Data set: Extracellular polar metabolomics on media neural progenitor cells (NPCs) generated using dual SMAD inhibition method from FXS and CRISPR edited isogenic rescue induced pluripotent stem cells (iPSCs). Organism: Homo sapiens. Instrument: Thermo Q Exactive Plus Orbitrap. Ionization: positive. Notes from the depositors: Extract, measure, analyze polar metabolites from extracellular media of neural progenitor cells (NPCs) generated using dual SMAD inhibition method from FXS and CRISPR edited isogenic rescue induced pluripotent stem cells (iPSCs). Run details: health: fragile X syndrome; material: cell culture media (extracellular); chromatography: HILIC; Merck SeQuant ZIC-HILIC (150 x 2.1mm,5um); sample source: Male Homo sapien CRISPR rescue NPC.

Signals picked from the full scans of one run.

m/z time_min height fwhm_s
474.254 2.57 2.0e5 21
84.045 2.57 1.5e5 10
201.123 2.59 4.3e5 17
569.256 2.59 3.6e5 24
101.108 2.59 2.8e5 17
182.033 2.59 2.0e5 17
430.228 2.59 1.7e5 17
105.045 2.59 1.7e5 16
458.259 2.62 2.5e5 24
173.128 2.62 2.1e5 23
279.158 2.62 1.4e5 17
525.230 2.64 4.9e5 17
318.246 2.64 3.4e5 16
84.081 2.64 3.2e5 151
329.199 2.64 2.6e5 17
319.115 2.64 2.6e5 82
502.285 2.64 2.1e5 25
421.146 2.64 1.6e5 16
591.364 2.64 1.5e5 10
164.057 2.64 1.5e5 17
371.227 2.64 1.4e5 11
296.037 2.66 2.3e5 20
445.287 2.66 1.8e5 14
549.330 2.66 1.1e5 23
326.180 2.69 3.6e5 31
532.295 2.69 1.9e5 7
635.485 2.69 1.8e5 34
498.363 2.69 1.8e5 20
133.076 2.69 1.8e5 13
599.379 2.69 1.5e5 10
740.462 2.69 1.2e5 30
428.248 2.69 9.4e4 34
437.177 2.71 5.0e5 18
481.204 2.71 4.8e5 18
370.206 2.71 4.7e5 20
172.097 2.71 4.7e5 14
393.151 2.71 4.5e5 21
592.353 2.71 4.3e5 24
474.290 2.71 4.1e5 18
114.054 2.71 4.1e5 11
138.091 2.71 2.4e5 16
150.077 2.71 2.3e5 61
242.271 2.71 2.0e5 10
657.308 2.71 2.0e5 25
650.395 2.71 1.9e5 11
680.406 2.71 1.9e5 7
382.279 2.71 1.9e5 16
495.220 2.71 1.7e5 24
384.222 2.71 1.7e5 31
342.175 2.71 1.7e5 10
431.267 2.71 1.6e5 17
684.202 2.71 1.5e5 17
391.136 2.71 1.5e5 11
309.227 2.71 1.5e5 24
296.170 2.71 1.5e5 30
583.272 2.71 1.4e5 11
562.307 2.71 1.0e5 13
347.110 2.71 1.0e5 34
243.282 2.71 9.9e4 13
284.170 2.74 5.1e5 72
349.125 2.74 3.8e5 61
363.141 2.74 3.2e5 56
233.078 2.74 3.1e5 123
217.104 2.74 2.1e5 103
490.285 2.74 2.0e5 31
312.201 2.74 2.0e5 20
112.076 2.74 2.0e5 16
386.201 2.74 1.9e5 25
311.169 2.74 1.9e5 23
282.154 2.74 1.8e5 58
758.220 2.74 1.7e5 36
539.246 2.74 1.5e5 18
784.488 2.74 9.3e4 7
585.288 2.76 3.7e5 46
289.125 2.76 1.8e5 17
701.334 2.76 1.6e5 13
578.337 2.76 1.6e5 27
565.362 2.76 1.6e5 31
170.096 2.76 8.7e4 9
279.159 2.78 1.3e5 16
89.060 2.81 4.7e5 24
356.227 2.81 7.8e4 20
120.056 2.83 2.3e5 11
126.091 2.83 1.5e5 27
760.219 2.83 8.2e4 21
280.096 2.83 7.0e4 13
168.123 2.85 2.6e5 17
189.052 2.85 1.3e5 13
301.205 2.85 8.6e4 26
239.106 2.88 5.3e5 30
206.139 2.88 3.2e5 19
314.180 2.88 2.4e5 64
254.159 2.88 2.4e5 48
178.114 2.88 1.6e5 11
173.078 2.88 1.5e5 16
759.221 2.88 9.6e4 30
622.363 2.88 9.5e4 26
609.387 2.88 7.9e4 16
130.050 2.88 7.6e4 14
148.116 2.88 7.3e4 16
